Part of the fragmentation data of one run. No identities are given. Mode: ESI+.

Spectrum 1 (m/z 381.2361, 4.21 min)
147.047(100) 175.115(31) 193.125(27) 147.121(26) 148.050(13) 345.206(10) 119.053(9) 235.146(9) 105.073(6) 91.058(6) 218.123(6) 363.221(6) 148.123(4) 346.209(4) 301.154(4) 95.088(4) 157.102(4) 149.100(3) 145.104(3) 176.119(3) 215.146(3) 72.086(3) 194.121(3) 161.100(3) 155.088(3) 159.123(3) 107.088(2) 327.199(2) 178.087(2)

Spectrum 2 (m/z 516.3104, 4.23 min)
126.025(100) 337.254(67) 462.268(65) 161.135(26) 355.264(25) 480.278(23) 319.244(22) 463.272(21) 208.066(19) 159.120(19) 338.258(18) 199.151(14) 147.120(13) 213.165(12) 173.135(10) 481.282(9) 356.268(8) 175.151(8) 185.136(8) 177.131(7) 314.143(7) 300.128(7) 309.260(7) 133.104(7) 175.114(7) 145.105(6) 189.130(6) 320.246(6) 121.105(6) 227.180(6) 227.145(6) 241.160(6) 209.135(6) 187.151(6) 229.160(6) 450.269(5)

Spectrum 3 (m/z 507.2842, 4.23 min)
382.260(100) 126.025(44) 221.157(41) 120.084(34) 383.263(25) 203.145(23) 144.105(17) 116.074(16) 381.276(15) 185.135(14) 346.167(12) 85.032(12) 119.088(12) 175.150(12) 86.100(10) 229.158(10) 435.255(7) 222.158(7) 137.099(7) 323.185(7) 123.084(7) 193.161(6) 263.139(6) 161.135(5) 162.115(5) 149.135(5) 384.268(5) 328.159(4) 204.148(4) 135.083(4) 147.121(4) 215.139(4) 109.104(4) 107.088(3) 105.073(3) 138.101(3)

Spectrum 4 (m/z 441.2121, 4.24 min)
177.057(100) 145.031(30) 178.061(12) 265.157(8) 149.063(4) 117.036(3) 146.035(3) 248.130(3) 267.173(2)

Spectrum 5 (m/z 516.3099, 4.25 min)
126.025(100) 337.254(68) 462.267(63) 161.135(32) 355.265(25) 463.274(24) 159.120(23) 208.066(23) 319.245(23) 480.279(21) 338.258(21) 147.120(18) 199.151(14) 213.166(11) 173.135(11) 175.150(10) 175.115(9) 185.136(9) 177.130(9) 300.128(8) 309.259(8) 227.182(8) 356.267(8) 314.143(7) 229.156(7) 163.115(7) 119.088(7) 481.283(7) 145.104(7) 149.136(7) 135.120(7) 320.250(6) 133.103(6) 227.146(6) 209.137(6) 121.104(6)

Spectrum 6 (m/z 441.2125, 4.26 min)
177.057(100) 145.031(31) 178.061(12) 265.158(9) 149.062(4) 117.037(4) 250.145(4) 146.035(4) 267.172(4)

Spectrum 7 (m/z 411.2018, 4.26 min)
177.057(100) 147.047(42) 145.031(36) 178.061(12) 235.147(8) 265.158(6) 148.050(6) 149.063(4) 117.037(4) 119.052(4) 218.120(4) 146.035(4)

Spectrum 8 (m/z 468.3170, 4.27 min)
156.080(100) 110.074(75) 466.290(32) 422.302(29) 86.101(29) 120.084(26) 342.156(15) 345.185(13) 157.137(13) 199.183(12) 344.177(12) 420.280(11) 157.083(11) 217.136(9) 116.076(9) 125.100(9) 159.121(8) 205.101(8) 297.161(8) 180.104(8) 245.130(7) 277.218(7) 341.151(7) 207.116(7) 95.090(7) 84.087(7) 161.138(7) 244.167(7) 105.074(6) 147.119(6) 133.104(6) 245.187(6) 166.090(6) 121.092(6) 211.142(6) 188.075(6)

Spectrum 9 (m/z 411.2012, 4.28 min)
177.058(100) 147.047(48) 145.032(39) 178.061(11) 235.147(8) 117.037(6) 149.063(6) 265.157(5) 148.050(5) 119.052(5) 146.035(4) 218.119(4)

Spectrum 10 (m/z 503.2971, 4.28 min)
213.162(100) 263.142(32) 241.157(32) 169.136(26) 120.085(25) 116.074(24) 214.167(14) 112.115(11) 197.133(10) 86.100(6) 264.147(6) 242.160(6) 382.263(6) 245.168(5) 100.079(5) 127.089(5) 388.220(5) 273.162(4) 128.019(4) 170.140(4) 126.131(3) 121.086(3) 126.024(3) 464.274(3) 246.172(2) 217.172(2) 159.094(2) 147.122(2) 209.131(2) 98.101(2) 482.274(2) 177.056(2)

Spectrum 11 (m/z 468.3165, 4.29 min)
156.080(100) 110.075(57) 422.303(18) 157.084(8) 157.136(7) 244.167(7) 245.133(7) 466.289(6) 217.136(6) 423.304(6) 86.100(5) 120.084(5) 109.106(5) 185.130(5) 180.105(4) 111.081(3) 125.099(3) 83.068(3) 277.217(3) 344.172(3) 197.133(3) 147.117(3) 70.071(3) 129.106(3) 424.319(3) 155.112(2) 131.090(2) 391.235(2) 450.300(2)

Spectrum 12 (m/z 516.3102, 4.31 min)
126.025(100) 337.255(44) 462.269(35) 355.265(27) 480.279(22) 159.120(18) 161.135(17) 319.244(15) 208.066(13) 338.257(12) 463.271(11) 147.120(11) 199.150(9) 356.269(9) 173.135(8) 213.166(8) 481.284(7) 309.260(6) 145.104(6) 185.135(6) 177.130(6) 175.151(6) 133.105(5) 135.120(5) 300.129(5) 229.160(5) 175.115(5) 128.022(4) 121.104(4) 227.181(4) 227.146(4) 320.248(4) 187.150(4) 241.161(4) 149.136(4) 127.027(4)

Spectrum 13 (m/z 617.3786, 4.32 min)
263.141(100) 214.157(73) 242.152(66) 355.236(43) 197.131(19) 264.144(17) 224.141(16) 376.224(12) 337.225(11) 356.237(10) 196.147(10) 338.213(10) 243.156(9) 215.160(8) 225.125(8) 86.101(7) 540.006(7) 464.222(4) 70.070(4) 211.147(4) 169.137(4) 292.204(4) 599.352(3) 373.174(3) 377.232(3) 477.989(3) 339.212(3) 463.272(3) 558.017(3) 198.133(3) 141.069(3) 137.064(2) 116.075(2) 183.154(2) 465.229(2) 129.069(2)

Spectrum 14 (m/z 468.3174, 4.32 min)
156.080(100) 110.075(59) 422.301(23) 157.084(8) 466.292(7) 423.307(5) 86.101(4) 277.217(4) 424.314(4) 159.096(3) 83.065(3) 95.063(3) 111.076(3) 227.176(2) 112.090(2) 133.105(2) 149.135(2) 120.084(2) 217.135(2) 199.181(2) 180.108(2)

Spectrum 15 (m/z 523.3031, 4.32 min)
263.141(100) 120.084(57) 233.167(32) 116.074(16) 264.145(13) 70.070(13) 86.101(10) 261.160(9) 229.157(8) 234.168(5) 121.086(5) 230.159(5) 117.077(5) 262.164(4) 217.136(4) 159.095(4) 177.059(3) 184.076(3) 265.148(3) 132.104(3) 183.154(3) 173.133(3) 180.105(3) 110.074(2) 255.158(2) 169.136(2) 515.176(2) 136.079(2) 231.165(2) 166.093(2) 213.126(2) 257.152(2) 125.096(2) 217.103(2) 206.116(2) 167.078(2)

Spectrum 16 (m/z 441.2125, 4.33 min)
177.057(100) 145.031(34) 178.061(12) 265.157(8) 117.037(5) 149.063(4) 146.035(3) 248.130(2)

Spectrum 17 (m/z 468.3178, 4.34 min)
156.080(100) 110.075(52) 422.304(19) 157.082(9) 466.291(8) 423.307(6) 86.100(5) 199.184(4) 111.077(4) 420.293(4) 277.218(3) 159.095(3) 227.177(3) 121.105(3) 109.107(2) 422.264(2) 424.315(2) 466.242(2) 342.159(2) 151.116(2)

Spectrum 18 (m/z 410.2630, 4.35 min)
177.058(100) 147.047(63) 145.032(32) 123.047(26) 249.149(22) 85.033(19) 178.059(13) 149.063(10) 235.145(8) 279.232(8) 163.079(8) 119.052(8) 408.274(8) 148.050(7) 221.155(7) 351.179(6) 271.174(6) 265.159(6) 121.107(5) 149.097(5) 352.185(5) 133.105(5) 218.121(4) 175.079(4) 107.088(4) 147.079(4) 392.330(4) 277.224(4) 195.121(4) 219.141(4) 100.081(3) 117.074(3) 250.156(3) 408.243(3) 177.129(3) 89.112(3)

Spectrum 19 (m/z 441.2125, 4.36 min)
177.057(100) 145.031(33) 178.060(11) 265.157(8) 117.037(5) 146.035(4) 149.062(4) 248.130(3)

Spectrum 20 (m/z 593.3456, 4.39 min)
343.167(100) 344.173(64) 591.319(20) 468.250(13) 345.177(13) 469.256(11) 467.242(6) 466.234(6) 470.261(3)

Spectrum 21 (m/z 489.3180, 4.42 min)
233.167(100) 120.084(49) 261.162(49) 86.101(30) 116.074(26) 229.157(20) 234.170(19) 262.165(9) 121.087(6) 230.159(3) 374.245(2)

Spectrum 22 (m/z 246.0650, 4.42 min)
228.050(100) 212.073(40) 204.051(28) 213.081(19) 184.078(19) 182.062(14) 170.062(11) 176.056(10) 201.040(10) 229.053(10) 173.085(9) 145.069(9) 167.073(8) 200.061(7) 166.068(6) 198.057(6) 172.080(6) 115.058(6) 231.035(5) 154.072(5) 159.081(5) 129.069(5) 216.050(5) 230.046(5) 156.085(5) 160.080(5) 199.067(5) 202.037(5) 194.061(4) 158.075(4) 163.116(4) 143.075(4) 189.028(4) 155.062(4) 195.067(4) 107.087(4)

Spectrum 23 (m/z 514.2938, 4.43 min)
126.025(100) 462.268(22) 353.249(21) 335.237(19) 208.066(15) 478.262(15) 337.255(15) 130.068(10) 354.254(10) 159.121(9) 480.274(9) 371.262(8) 229.159(8) 147.119(8) 307.243(8) 463.273(8) 460.255(8) 512.292(8) 496.272(8) 511.288(7) 135.120(7) 211.154(7) 128.023(7) 336.244(7) 173.135(6) 145.104(6) 197.135(6) 227.146(6) 241.163(6) 110.076(6) 512.246(5) 175.115(5) 319.241(5) 479.263(5) 157.106(5) 201.130(5)

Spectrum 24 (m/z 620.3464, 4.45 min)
206.120(100) 277.193(81) 454.271(80) 472.281(67) 455.269(31) 473.285(22) 466.235(20) 278.196(15) 207.123(13) 467.241(12) 250.145(10) 442.271(7) 373.179(7) 456.266(7) 591.318(7) 307.204(6) 540.003(6) 468.248(5) 425.246(5) 229.155(4) 474.288(3) 263.142(3) 477.989(3) 107.052(3) 464.222(3) 592.321(3) 137.063(3) 558.013(2) 465.223(2) 343.168(2) 443.275(2) 236.129(2)

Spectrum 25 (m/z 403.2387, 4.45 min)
331.211(100) 332.214(16) 273.168(3)

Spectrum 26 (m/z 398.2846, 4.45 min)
131.073(100) 309.078(16) 103.079(15) 331.210(15) 326.079(9) 344.260(8) 361.282(7) 396.242(7) 72.087(7) 175.077(6) 107.091(6) 189.114(6) 346.279(6) 85.069(6) 341.100(6) 133.068(5) 145.105(5) 231.136(5) 117.096(4) 136.078(4) 381.306(4) 145.068(4) 217.125(4) 109.101(4) 105.073(4) 132.076(4) 175.153(4) 213.132(4) 121.066(4) 378.280(4)

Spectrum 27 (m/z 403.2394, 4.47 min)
331.210(100) 332.214(18) 333.213(2)

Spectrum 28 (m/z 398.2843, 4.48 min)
131.074(100) 331.210(19) 103.078(14) 132.076(7) 189.114(5) 119.089(5) 147.088(4) 85.069(4) 396.264(4) 363.306(4) 157.104(4) 72.086(4) 175.076(3) 73.035(3) 145.104(3) 273.187(3) 344.262(3) 145.068(3) 120.082(3) 395.236(3) 105.073(3) 117.092(3) 361.291(3) 379.291(3) 346.284(3) 133.103(3) 149.100(3) 123.084(3) 109.102(3) 110.074(3) 151.078(3) 175.131(3) 362.285(3) 251.188(2) 364.286(2) 381.316(2)

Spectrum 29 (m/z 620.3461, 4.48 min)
466.233(100) 206.120(56) 373.177(55) 277.193(46) 454.270(40) 467.239(36) 591.318(36) 472.281(35) 250.110(32) 465.225(27) 464.219(27) 589.302(22) 468.249(21) 540.006(18) 455.270(17) 499.266(14) 363.193(13) 277.120(12) 374.181(11) 473.283(11) 116.074(10) 391.189(9) 120.084(9) 229.157(9) 207.121(8) 344.175(8) 496.246(8) 263.140(7) 592.320(7) 558.017(7) 390.206(7) 299.141(7) 278.195(7) 250.145(6) 477.988(6) 392.194(6)

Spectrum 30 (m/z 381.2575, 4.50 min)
131.074(100) 103.079(31) 231.139(27) 185.134(23) 213.128(23) 143.088(13) 105.038(13) 119.088(12) 85.069(9) 159.122(9) 185.097(9) 287.106(9) 145.104(8) 203.145(8) 144.050(8) 147.120(8) 105.074(8) 59.055(8) 157.107(7) 110.074(6) 132.078(6) 379.242(6) 121.104(6) 172.109(6) 232.140(5) 221.156(5) 315.104(5) 214.131(5)

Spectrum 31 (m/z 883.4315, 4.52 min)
617.250(100) 323.093(76) 439.187(51) 618.253(39) 589.255(19) 324.097(15) 422.161(14) 315.136(13) 440.191(13) 250.146(9) 493.198(8) 590.258(8) 619.257(7) 267.172(6) 298.110(4) 423.164(4) 137.063(4) 437.171(4) 291.066(4) 615.235(4) 201.057(3) 316.139(3) 494.201(3) 347.161(2) 421.176(2) 441.193(2)

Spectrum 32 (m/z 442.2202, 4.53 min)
137.063(100) 323.093(63) 250.147(62) 177.058(49) 267.172(24) 439.185(24) 201.057(20) 422.161(17) 145.031(16) 291.067(15) 324.097(12) 138.065(12) 179.072(11) 251.150(11) 315.139(10) 178.060(8) 265.089(8) 133.104(8) 72.085(8) 256.061(7) 130.091(7) 440.190(7) 298.113(7) 121.103(6) 268.171(6) 150.061(5) 297.102(5) 423.166(5) 159.119(5) 120.085(4) 188.076(4) 371.267(4) 202.060(4) 352.115(4) 146.037(4) 189.116(4)

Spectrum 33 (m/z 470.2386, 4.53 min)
345.146(100) 346.148(29) 261.124(11) 468.305(8) 110.074(7) 156.082(6) 259.112(5) 137.062(5) 95.090(4) 121.102(4) 120.085(4) 109.105(4) 177.058(4) 369.195(3) 351.187(3) 256.041(3) 130.058(3) 467.289(3) 262.132(3) 139.053(3) 347.146(3) 85.033(3) 165.093(3) 185.135(3) 157.105(3) 116.074(3) 164.072(2) 137.096(2) 147.120(2) 93.071(2) 192.065(2) 199.154(2) 166.091(2) 228.053(2) 267.117(2) 352.181(2)

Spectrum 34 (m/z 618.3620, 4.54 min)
277.120(100) 373.178(87) 464.219(70) 120.085(65) 465.226(61) 250.109(45) 390.206(43) 589.304(34) 466.232(31) 540.005(30) 116.074(29) 261.162(29) 233.167(28) 229.159(24) 503.288(22) 363.195(20) 391.191(19) 206.120(18) 278.122(18) 362.209(16) 374.182(16) 277.194(16) 472.286(15) 454.274(14) 590.305(14) 421.238(13) 475.293(12) 477.991(11) 496.242(11) 263.140(11) 558.019(10) 497.251(10) 455.259(10) 392.198(9) 259.111(9) 372.192(9)

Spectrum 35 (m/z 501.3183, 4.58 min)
245.167(100) 273.162(57) 217.172(46) 98.100(25) 116.075(22) 134.099(18) 246.170(16) 132.083(13) 229.158(12) 218.176(11) 345.145(10) 274.163(9) 86.100(9) 462.268(6) 498.321(5) 363.157(4) 156.080(4) 230.161(3) 126.025(3) 463.271(3) 337.255(3) 110.073(2) 452.310(2) 120.085(2) 99.104(2) 105.075(2)

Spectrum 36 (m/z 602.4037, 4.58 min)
263.141(100) 313.178(77) 227.178(28) 341.173(23) 199.183(19) 200.095(16) 264.144(16) 227.105(12) 314.182(12) 295.167(10) 116.074(9) 86.100(8) 488.242(8) 228.089(8) 120.084(7) 376.223(7) 70.070(6) 269.154(5) 228.180(5) 251.140(4) 323.165(4) 340.260(3) 200.185(3) 342.174(3) 267.174(3) 211.146(3) 261.164(2) 229.158(2) 311.162(2)

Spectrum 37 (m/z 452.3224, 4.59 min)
110.075(100) 156.079(94) 406.307(62) 450.298(27) 407.309(17) 157.083(15) 397.310(15) 145.104(13) 408.321(13) 253.197(13) 137.062(12) 213.167(11) 271.208(10) 119.090(10) 121.106(9) 211.151(8) 251.181(7) 449.268(7) 404.291(7) 109.105(7) 135.120(7) 159.118(6) 413.304(6) 93.075(6) 149.134(6) 171.119(6) 111.076(6) 432.242(6) 151.117(6) 415.331(6) 183.119(6) 173.133(5) 149.100(5) 179.145(5) 112.090(5) 81.075(5)

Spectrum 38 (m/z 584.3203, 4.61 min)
259.109(100) 120.084(82) 295.166(73) 424.223(63) 470.230(56) 452.218(51) 323.161(33) 182.085(32) 277.158(27) 426.239(19) 261.125(19) 471.232(18) 425.227(18) 279.174(17) 453.222(17) 70.070(16) 260.113(15) 296.170(13) 116.074(12) 567.284(12) 263.141(12) 192.070(12) 251.175(10) 581.368(10) 121.088(9) 521.274(8) 324.165(8) 305.154(8) 181.100(7) 427.241(7) 278.154(7) 137.063(6) 207.068(6) 442.234(6) 147.049(6) 568.286(5)

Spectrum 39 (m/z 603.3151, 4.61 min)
313.178(100) 263.141(69) 180.105(40) 341.172(30) 200.094(27) 303.172(21) 314.182(18) 251.140(17) 116.074(17) 120.083(15) 227.106(15) 199.184(15) 227.180(14) 295.165(14) 264.146(13) 486.264(11) 323.161(11) 229.158(9) 267.174(9) 182.083(8) 257.167(8) 86.101(8) 488.243(7) 279.136(7) 228.090(6) 543.225(6) 148.007(6) 589.261(6) 255.153(5) 259.107(5) 137.063(5) 317.153(5) 261.164(5) 233.165(5) 504.275(5) 269.153(4)

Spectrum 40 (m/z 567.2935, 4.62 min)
261.126(100) 259.109(42) 262.129(16) 192.067(8) 120.084(8) 260.114(5) 116.074(4) 565.395(4) 277.155(4) 565.343(4) 164.072(3) 147.057(3) 233.131(3) 355.261(3) 564.349(3) 523.254(2) 263.139(2) 312.207(2) 505.242(2) 259.147(2)

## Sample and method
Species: Mus musculus
Acquired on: impact
Latitude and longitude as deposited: 32.84 N, 117.26 W
Treatment: uninfected control
Time: day 0 post-infection
Method: LC-MS C18 positive ESI, maXis Impact
Extract: 50% methanol
Infection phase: pre
Health: healthy
Material: feces
Repository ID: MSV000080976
